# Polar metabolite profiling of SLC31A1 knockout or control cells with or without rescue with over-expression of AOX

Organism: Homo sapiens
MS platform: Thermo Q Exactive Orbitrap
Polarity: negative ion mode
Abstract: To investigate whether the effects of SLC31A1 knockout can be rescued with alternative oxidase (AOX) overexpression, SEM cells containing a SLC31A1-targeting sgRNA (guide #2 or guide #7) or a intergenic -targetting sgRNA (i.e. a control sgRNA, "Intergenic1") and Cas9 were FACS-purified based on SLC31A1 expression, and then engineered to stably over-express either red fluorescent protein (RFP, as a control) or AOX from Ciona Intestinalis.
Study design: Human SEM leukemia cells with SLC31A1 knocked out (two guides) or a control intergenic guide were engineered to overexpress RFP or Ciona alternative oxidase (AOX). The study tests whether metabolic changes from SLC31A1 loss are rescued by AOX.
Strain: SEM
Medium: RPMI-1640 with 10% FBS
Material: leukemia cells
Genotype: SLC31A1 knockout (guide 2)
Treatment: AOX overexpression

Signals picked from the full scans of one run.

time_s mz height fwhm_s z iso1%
488 359.062 1.3e5 6 - -
488 409.044 1.3e5 9 - -
488 515.089 1.2e5 18 - -
488 318.095 1.1e5 4 - -
488 286.056 1.1e5 4 - -
488 404.043 1.1e5 12 - -
488 433.062 1.0e5 9 - -
488 233.067 8.2e4 3 - -
488 477.069 7.9e4 9 - -
489 235.046 7.5e5 11 - -
489 100.040 4.5e5 45 - -
489 114.020 3.8e5 33 - -
489 248.078 2.4e5 6 - -
489 183.007 1.6e5 7 - -
489 378.998 1.5e5 9 - -
489 254.078 1.2e5 6 - -
489 325.078 1.2e5 3 - -
489 346.060 1.2e5 6 - -
489 421.080 1.2e5 7 - -
489 394.069 1.1e5 6 - -
489 239.004 1.0e5 16 - -
489 277.145 1.0e5 4 - -
489 350.042 9.3e4 16 - -
489 323.009 9.1e4 6 - -
489 280.984 9.1e4 6 - -
491 145.062 9.9e5 7 - -
491 323.043 5.5e5 18 1 13
491 353.054 5.1e5 22 1 16
491 351.038 4.8e5 12 - -
491 206.031 3.6e5 15 - -
491 133.014 3.4e5 10 - -
491 379.033 2.7e5 12 - -
491 141.019 2.4e5 36 - -
491 318.065 2.4e5 15 - -
491 279.072 2.3e5 6 - -
491 349.060 1.8e5 13 - -
491 361.058 1.7e5 4 - -
491 664.121 1.6e5 12 - -
491 378.074 1.6e5 4 - -
491 228.000 1.5e5 4 - -
491 374.081 1.3e5 16 - -
491 319.031 1.3e5 4 1 12
491 349.016 1.1e5 4 - -
491 387.057 9.0e4 9 - -
491 298.026 8.8e4 7 - -
491 356.111 8.4e4 10 - -
491 333.027 8.3e4 6 - -
491 281.471 8.1e4 6 - -
492 139.985 1.6e6 15 - -
492 305.052 9.8e5 15 - -
492 201.041 5.6e5 37 - -
492 253.057 3.8e5 15 - -
492 292.067 2.7e5 22 - -
492 123.009 2.0e5 33 - -
492 127.999 1.9e5 6 - -
492 363.093 1.8e5 29 - -
492 405.085 1.6e5 12 - -
492 148.034 1.3e5 7 - -
492 163.080 1.3e5 13 - -
492 331.029 1.1e5 27 - -
492 322.980 1.0e5 4 - -
492 276.042 8.1e4 4 - -
492 361.041 7.7e4 13 - -
493 381.049 1.8e5 17 - -
494 155.000 1.0e6 37 - -
494 324.066 2.9e5 18 - -
494 147.021 2.6e5 7 - -
494 319.067 2.0e5 9 - -
494 291.053 2.0e5 4 - -
494 88.012 1.7e5 13 - -
494 219.175 1.4e5 7 - -
494 350.976 1.3e5 4 - -
494 311.052 1.2e5 13 - -
494 321.028 1.2e5 13 - -
494 325.999 9.3e4 6 - -
494 408.086 8.8e4 4 - -
494 363.074 7.5e4 3 - -
495 233.030 2.1e5 12 - -
495 292.087 1.4e5 6 - -
495 151.004 9.2e5 16 - -
495 154.015 8.2e5 33 - -
495 320.063 4.0e5 29 - -
495 134.988 3.8e5 10 - -
495 157.123 3.1e5 36 - -
495 179.020 2.4e5 22 - -
495 174.013 2.1e5 22 - -
495 319.079 2.1e5 12 - -
495 143.035 2.0e5 28 - -
495 267.072 1.8e5 15 - -
495 144.995 1.8e5 6 - -
495 162.970 1.8e5 12 - -
495 153.031 1.7e5 9 - -
495 143.108 1.7e5 7 - -
495 349.040 1.6e5 13 - -
495 109.041 1.5e5 12 - -
495 84.009 1.4e5 22 - -
495 350.055 1.3e5 7 - -
495 115.076 1.3e5 9 - -
495 96.009 1.1e5 6 - -
495 356.056 8.4e4 4 - -
495 227.202 8.1e4 4 - -
495 433.081 8.0e4 7 - -
495 247.027 8.0e4 4 - -
496 369.014 1.3e5 14 - -
497 135.025 6.8e5 9 - -
497 135.025 5.6e5 8 - -
497 165.020 2.8e5 25 - -
497 122.025 2.8e5 43 - -
497 165.067 2.1e5 25 - -
497 563.950 2.0e5 15 1 33
497 135.039 1.8e5 18 - -
497 467.084 1.6e5 9 - -
497 367.089 1.4e5 9 - -
497 275.014 1.4e5 8 - -
497 199.991 1.3e5 13 - -
497 375.076 1.1e5 9 - -
497 226.039 9.0e4 5 - -
497 320.966 8.3e4 12 - -
497 403.068 8.1e4 5 - -
497 466.088 7.6e4 5 - -
498 327.057 3.3e5 15 - -
498 229.987 3.2e5 5 - -
498 125.024 2.8e5 18 - -
498 110.025 2.7e5 33 - -
498 138.986 2.5e5 7 - -
498 264.073 2.2e5 19 - -
498 263.088 2.2e5 9 - -
498 351.075 2.1e5 22 - -
498 276.988 1.8e5 4 - -
498 159.030 1.7e5 21 - -
498 291.053 1.7e5 5 - -
498 350.976 1.4e5 6 - -
498 380.065 1.4e5 9 - -
498 145.029 1.3e5 6 - -
498 237.125 1.1e5 10 - -
498 100.012 1.1e5 8 - -
498 426.937 1.0e5 5 - -
498 454.056 9.7e4 5 - -
498 199.025 9.7e4 10 - -
498 458.040 8.5e4 3 - -
498 162.041 8.3e4 6 - -
500 121.030 5.0e5 43 - -
500 189.041 2.1e5 24 - -
500 166.999 2.1e5 10 - -
500 145.051 1.5e5 8 - -
500 200.998 1.4e5 15 - -
500 252.034 1.2e5 8 - -
500 321.065 9.8e4 24 - -
500 170.010 9.3e4 6 - -
501 371.020 1.4e6 19 - -
501 237.062 8.1e5 28 - -
501 112.988 5.5e5 12 - -
501 201.052 4.5e5 16 - -
501 166.015 1.9e5 8 - -
501 280.029 1.5e5 15 - -
501 593.101 1.4e5 19 1 43
501 144.030 1.3e5 6 - -
501 325.042 1.3e5 12 - -
501 96.977 1.2e5 13 - -
501 225.041 8.0e4 5 - -
501 451.093 7.7e4 22 - -
503 331.068 6.2e5 30 - -
503 73.029 1.9e5 7 - -
503 279.072 1.7e5 16 - -
503 193.008 1.7e5 30 - -
503 293.069 1.4e5 7 - -
503 303.466 1.0e5 21 - -
503 373.016 9.5e4 6 - -
503 115.040 9.3e4 15 - -
503 361.059 9.0e4 3 - -
503 96.009 8.8e4 6 - -
503 487.095 8.7e4 27 - -
503 497.096 8.7e4 13 - -
503 325.067 8.5e4 6 - -
503 353.090 7.9e4 7 - -
504 145.020 1.1e6 7 - -
504 336.063 1.0e6 18 - -
504 144.968 4.5e5 6 - -
504 369.085 4.2e5 13 - -
504 125.024 3.2e5 19 - -
504 234.062 3.1e5 10 - -
504 155.035 2.7e5 28 - -
504 193.036 2.4e5 18 - -
504 233.067 1.9e5 16 - -
504 372.023 1.8e5 19 - -
504 134.988 1.8e5 15 - -
504 125.007 1.7e5 7 - -
504 215.056 1.7e5 16 - -
504 207.051 1.7e5 18 - -
504 343.034 1.6e5 8 - -
504 411.097 1.6e5 24 - -
504 364.069 1.2e5 7 - -
504 368.089 1.2e5 13 - -
504 273.062 1.1e5 6 - -
504 173.046 1.0e5 6 - -
504 101.004 7.7e4 6 - -
504 246.047 7.5e4 4 - -
505 255.992 2.6e5 10 - -
506 165.047 1.0e6 12 - -
506 231.062 4.9e5 10 1 3
506 212.002 2.6e5 18 - -
506 98.025 2.3e5 30 - -
506 402.014 1.7e5 10 1 9
506 375.057 1.2e5 19 - -
506 185.987 9.8e4 6 - -
506 242.176 8.3e4 4 - -
506 238.065 8.2e4 12 - -
507 269.014 1.7e5 13 - -
507 123.061 2.5e5 15 - -
507 142.015 1.8e5 30 - -
507 145.027 1.6e5 12 - -
507 183.000 1.5e5 6 - -
507 134.025 1.2e5 9 - -
507 607.940 1.1e5 10 - -
507 395.046 1.0e5 9 - -
507 260.992 1.0e5 4 - -
507 138.986 1.0e5 6 - -
507 269.030 9.6e4 4 - -
507 445.100 9.2e4 9 - -
507 382.965 8.9e4 6 - -
507 238.978 8.7e4 4 - -
508 353.071 3.8e5 12 - -
509 168.012 9.7e5 12 - -
509 357.068 5.5e5 12 1 18
509 331.088 4.5e5 9 - -
509 329.073 3.1e5 9 - -
509 86.025 2.3e5 6 - -
509 93.035 1.4e5 15 - -
509 513.089 1.2e5 15 - -
509 345.068 1.1e5 7 - -
509 317.051 9.9e4 27 - -
510 203.020 1.1e6 16 - -
510 145.021 9.8e5 13 - -
510 112.988 5.4e5 6 - -
510 196.055 1.7e5 22 - -
510 304.068 1.6e5 13 1 10
510 222.999 1.5e5 10 - -
510 143.108 1.3e5 13 - -
510 262.057 1.2e5 8 - -
510 451.022 9.4e4 11 - -
510 519.101 7.6e4 12 1 20
511 291.072 7.8e5 24 - -
511 378.066 8.4e4 12 - -
512 163.074 7.3e5 13 - -
512 364.057 7.0e5 6 - -
512 154.062 5.4e5 12 - -
512 383.064 5.0e5 15 - -
512 312.066 4.2e5 11 1 22
512 439.091 3.9e5 9 1 16
512 221.030 3.0e5 7 - -
512 223.046 3.0e5 18 - -
512 333.046 2.8e5 21 - -
512 187.023 2.2e5 13 - -
512 74.025 2.0e5 19 - -
512 438.094 1.6e5 10 - -
512 171.139 1.5e5 13 - -
512 355.034 1.4e5 12 - -
512 393.067 1.3e5 4 - -
512 283.046 1.1e5 4 - -
512 389.053 1.1e5 4 - -
512 237.125 1.0e5 12 - -
512 144.002 1.0e5 6 - -
512 156.001 1.0e5 9 - -
512 316.068 1.0e5 4 - -
512 380.065 1.0e5 4 - -
512 390.036 9.9e4 12 - -
512 350.043 9.8e4 3 - -
512 353.091 9.1e4 4 - -
512 521.115 9.0e4 4 - -
512 241.036 8.7e4 4 - -
512 359.062 8.6e4 4 - -
512 360.095 8.0e4 4 - -
512 406.072 8.0e4 4 - -
512 489.088 7.8e4 12 - -
512 267.061 7.6e4 6 - -
513 130.051 1.6e6 15 - -
513 164.985 4.1e5 9 - -
513 144.968 3.8e5 12 - -
513 165.099 2.8e5 4 - -
513 145.063 2.8e5 4 - -
513 266.060 2.3e5 16 - -
513 198.986 1.6e5 12 - -
513 289.057 1.1e5 16 - -
513 325.041 9.5e4 4 - -
513 185.112 8.8e4 6 - -
513 354.075 8.1e4 10 - -
513 381.031 7.6e4 9 - -
514 440.152 1.2e5 10 - -
515 122.991 2.3e5 31 - -
515 226.018 1.9e5 25 - -
515 229.036 1.8e5 13 - -
515 290.100 1.5e5 25 - -
515 166.015 1.5e5 13 - -
515 166.054 1.3e5 7 - -
515 205.036 1.2e5 7 - -
515 431.077 9.6e4 12 - -
515 462.078 9.3e4 16 - -
515 183.007 8.5e4 6 - -
515 151.994 8.5e4 6 - -
516 112.988 7.9e5 6 - -
516 439.149 5.1e5 11 - -
516 165.020 4.1e5 12 - -
516 381.085 2.8e5 11 - -
516 242.080 2.3e5 9 - -
516 229.083 2.0e5 13 - -
516 111.020 1.7e5 30 - -
516 145.051 1.6e5 7 - -
516 127.040 1.5e5 10 - -
516 460.078 1.4e5 15 - -
516 319.031 1.4e5 9 - -
516 309.083 1.4e5 7 - -
516 380.091 1.1e5 25 - -
516 138.986 1.0e5 6 - -
516 422.144 9.5e4 9 - -
516 402.117 9.4e4 9 - -
516 331.556 8.4e4 7 - -
516 227.202 7.9e4 6 - -
517 513.120 8.7e4 7 - -
518 119.035 9.0e5 16 - -
518 106.996 5.8e5 33 - -
518 461.075 5.2e5 12 - -
518 88.988 4.6e5 39 - -
518 664.120 4.3e5 12 1 33
518 363.057 3.8e5 13 - -
518 91.022 3.3e5 36 - -
518 419.064 2.8e5 13 - -
518 292.073 1.6e5 16 - -
518 153.031 1.5e5 18 - -
518 121.041 1.4e5 15 - -
518 383.986 1.3e5 15 - -
518 381.049 9.9e4 13 - -
518 294.069 9.1e4 6 - -
518 418.069 8.7e4 12 - -
518 283.046 7.9e4 4 - -
518 336.047 7.8e4 6 - -
519 318.097 4.1e5 9 1 13
519 408.060 1.4e5 22 - -
519 278.999 9.3e4 7 - -
519 437.081 7.5e4 29 - -
519 319.048 1.2e6 5 - -
519 343.043 9.1e5 13 1 13
519 171.007 6.9e5 9 - -
519 369.004 4.3e5 15 1 21
519 218.031 3.9e5 7 - -
519 177.004 2.5e5 6 - -
519 151.051 2.5e5 9 - -
519 256.096 2.5e5 9 - -
519 135.056 2.4e5 28 - -
519 318.052 2.4e5 6 - -
519 95.980 2.3e5 10 - -
519 92.048 1.9e5 7 - -
519 116.983 1.7e5 9 - -
519 331.049 1.6e5 10 - -
519 127.999 1.3e5 6 - -
519 232.984 1.3e5 3 - -
519 248.050 1.2e5 6 - -
519 382.066 1.1e5 18 - -
519 379.070 1.0e5 7 - -
519 279.036 8.7e4 4 - -
519 236.049 8.3e4 6 - -
519 271.058 8.3e4 12 - -
519 227.068 7.9e4 4 - -
519 432.025 7.9e4 6 - -
520 620.103 8.9e4 9 - -
521 71.014 1.4e6 9 - -
521 348.063 1.4e6 4 - -
521 353.993 9.1e5 13 1 19
521 76.970 3.9e5 28 - -
521 217.036 3.5e5 10 - -
521 428.096 1.6e5 9 - -
521 362.041 1.4e5 4 - -
521 413.095 1.3e5 7 - -
521 495.078 1.3e5 4 - -
521 283.068 1.2e5 9 - -
521 615.184 1.1e5 4 - -
521 411.079 1.0e5 25 - -
521 407.064 1.0e5 9 - -
521 365.019 9.5e4 3 - -
521 288.045 8.8e4 4 - -
522 449.075 2.6e5 13 - -
522 175.043 8.3e5 6 - -
522 152.989 6.1e5 40 - -
522 351.093 3.0e5 44 - -
522 366.069 2.2e5 13 - -
522 245.078 1.6e5 6 - -
522 393.068 1.4e5 4 - -
522 379.051 1.4e5 19 - -
522 333.081 1.3e5 4 - -
522 479.086 1.3e5 9 - -
523 335.043 6.4e5 4 - -
524 86.000 1.0e6 4 - -
524 347.044 9.2e5 7 - -
524 155.000 8.4e5 6 - -
524 365.037 6.7e5 12 - -
524 340.061 6.0e5 14 - -
524 432.128 5.4e5 10 1 40
524 619.099 3.8e5 6 - -
524 302.036 3.2e5 6 - -
524 429.049 2.9e5 7 - -
524 241.035 2.0e5 4 - -
